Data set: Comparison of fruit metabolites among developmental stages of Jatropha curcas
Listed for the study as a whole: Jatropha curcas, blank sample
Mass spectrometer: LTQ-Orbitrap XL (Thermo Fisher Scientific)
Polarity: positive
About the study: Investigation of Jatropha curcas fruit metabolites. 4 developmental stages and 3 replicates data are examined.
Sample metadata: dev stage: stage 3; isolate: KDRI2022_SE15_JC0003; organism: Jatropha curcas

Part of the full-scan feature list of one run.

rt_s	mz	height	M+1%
1080	295.138	7.1e4	-
1080	1416.179	6.5e4	-
1080	319.097	6.2e4	-
1080	412.202	3.4e4	-
1082	185.117	3.5e4	-
1084	915.110	1.1e5	41
1084	160.076	7.1e4	-
1084	668.109	5.1e4	-
1084	1102.158	4.3e4	63
1084	1013.271	3.2e4	91
1086	398.202	9.2e4	-
1089	103.112	1.4e5	-
1089	399.165	4.0e4	-
1091	467.082	2.4e5	23
1091	654.130	7.2e4	-
1091	415.699	4.3e4	-
1093	344.228	1.4e5	14
1093	193.086	4.8e4	-
1093	149.039	3.6e4	-
1095	674.335	1.1e5	19
1095	311.060	4.5e4	-
1097	605.147	9.5e4	27
1097	653.129	9.5e4	-
1097	435.128	6.6e4	24
1097	331.573	6.4e4	34
1097	621.121	3.8e4	-
1097	1101.494	3.6e4	111
1099	888.292	2.8e5	51
1099	652.811	2.3e5	48
1099	1144.133	9.9e4	64
1099	941.229	6.0e4	52
1100	579.149	1.1e5	31
1100	235.186	7.3e4	-
1100	945.121	7.1e4	29
1100	318.202	4.5e4	-
1100	534.936	4.3e4	-
1100	607.124	3.5e4	-
1102	257.138	3.4e5	-
1102	344.134	3.2e5	13
1102	436.218	1.8e5	-
1102	235.176	6.6e4	-
1102	441.173	5.0e4	-
1102	360.213	3.4e4	-
1104	147.044	3.6e5	-
1104	419.191	8.1e4	-
1104	295.165	5.6e4	-
1104	397.071	4.5e4	-
1106	1170.111	1.9e5	48
1106	332.218	1.1e5	-
1108	451.123	7.5e4	-
1108	1265.138	3.8e4	42
1110	867.213	2.6e5	43
1110	165.055	2.5e5	8
1110	420.186	1.1e5	-
1110	353.663	8.0e4	-
1110	979.465	7.2e4	126
1110	951.073	7.1e4	56
1110	543.129	5.1e4	-
1110	339.122	3.5e4	-
1110	439.032	3.5e4	-
1110	235.187	3.1e4	-
1112	356.134	3.1e5	17
1112	694.234	2.9e5	27
1112	449.107	2.5e5	26
1112	361.089	2.4e5	17
1112	358.081	2.1e5	30
1112	209.544	2.0e5	19
1112	1039.266	1.7e5	47
1112	527.131	1.1e5	42
1112	699.189	9.9e4	-
1112	218.549	8.9e4	-
1112	677.207	6.7e4	-
1112	350.092	6.0e4	-
1112	207.101	5.0e4	-
1112	383.071	4.8e4	-
1112	455.076	4.6e4	-
1112	721.171	3.8e4	-
1112	192.069	3.3e4	-
1112	279.062	3.2e4	-
1112	427.081	3.1e4	-
1112	1138.122	3.0e4	50
1113	230.057	1.4e5	22
1113	339.117	1.2e5	-
1113	377.063	1.1e5	-
1113	339.098	1.0e5	-
1113	1006.209	8.2e4	39
1113	339.095	8.0e4	-
1113	147.047	5.5e4	-
1113	947.381	5.4e4	50
1113	288.016	4.9e4	-
1113	366.067	4.3e4	-
1113	384.165	4.2e4	-
1113	661.297	3.8e4	126
1113	774.333	3.7e4	-
1113	147.041	3.6e4	-
1113	225.552	3.4e4	-
1115	500.307	3.5e4	-
1117	668.109	1.8e5	28
1117	389.239	7.5e4	-
1117	288.192	3.3e4	-
1119	1155.277	6.7e4	62
1119	952.105	3.6e4	-
1121	611.160	1.1e5	37
1121	132.004	9.2e4	-
1121	302.207	9.1e4	-
1121	415.197	4.3e4	-
1123	130.008	3.2e5	-
1123	176.013	1.1e5	-
1123	178.037	3.9e4	-
1125	406.164	1.5e5	14
1125	541.615	8.0e4	-
1125	445.265	6.5e4	-
1125	412.202	4.6e4	-
1125	563.330	3.3e4	70
1126	185.081	1.4e5	-
1126	347.133	1.2e5	-
1126	893.213	7.9e4	43
1126	265.154	5.5e4	-
1126	775.099	4.6e4	39
1126	829.218	4.0e4	40
1126	792.125	3.4e4	-
1128	867.213	4.5e4	-
1128	793.109	4.0e4	-
1128	329.174	4.0e4	-
1128	652.114	3.1e4	-
1130	355.102	7.2e4	-
1130	619.092	5.3e4	26
1130	110.020	4.4e4	-
1130	158.000	3.7e4	-
1130	223.154	3.6e4	-
1130	346.197	3.3e4	-
1132	235.175	7.6e4	-
1132	130.159	4.6e4	-
1134	1184.127	2.7e5	50
1136	637.103	6.8e4	-
1136	974.147	6.4e4	41
1136	957.121	3.5e4	41
1138	130.008	2.8e5	-
1138	199.029	2.8e5	-
1138	245.186	8.4e4	-
1138	420.186	7.2e4	-
1138	125.986	5.8e4	-
1138	603.027	5.5e4	-
1138	415.448	5.1e4	-
1138	330.565	4.5e4	33
1138	1211.252	3.6e4	-
1138	298.222	3.3e4	-
1139	272.150	1.5e5	-
1139	270.191	7.5e4	-
1139	603.132	5.8e4	-
1139	400.217	4.6e4	-
1139	253.164	4.1e4	-
1141	388.254	1.3e5	-
1141	139.038	3.7e4	-
1143	361.050	9.6e4	-
1143	114.091	8.1e4	-
1143	185.533	3.9e4	-
1143	407.055	3.8e4	-
1143	374.144	3.4e4	-
1145	235.176	5.7e4	-
1145	344.134	5.0e4	-
1145	216.094	4.9e4	-
1145	116.976	3.5e4	-
1145	206.047	3.3e4	-
1145	123.044	3.2e4	-
1147	169.050	1.2e5	-
1147	819.089	1.0e5	42
1147	177.054	9.1e4	-
1147	165.055	8.4e4	-
1147	323.635	5.5e4	-
1147	909.208	3.7e4	-
1147	327.107	3.4e4	-
1147	603.530	3.1e4	-
1149	1006.137	4.7e4	42
1150	871.266	9.7e4	61
1150	431.250	4.4e4	-
1150	352.187	3.8e4	-
1152	890.308	1.4e5	48
1152	439.081	1.4e5	15
1152	805.255	1.1e5	-
1152	400.217	6.2e4	-
1152	437.129	6.1e4	-
1152	401.123	4.9e4	-
1152	553.113	4.7e4	-
1152	258.562	4.0e4	-
1152	279.076	4.0e4	-
1152	391.100	3.1e4	-
1154	285.097	3.6e5	15
1154	507.108	3.2e5	21
1154	145.050	2.9e5	-
1154	419.133	1.8e5	17
1154	873.282	1.4e5	-
1154	1028.484	1.2e5	89
1154	567.165	1.0e5	24
1154	525.118	8.4e4	26
1154	273.076	6.1e4	-
1154	267.086	4.3e4	-
1154	454.170	4.0e4	-
1154	227.128	3.6e4	-
1156	725.207	6.3e4	-
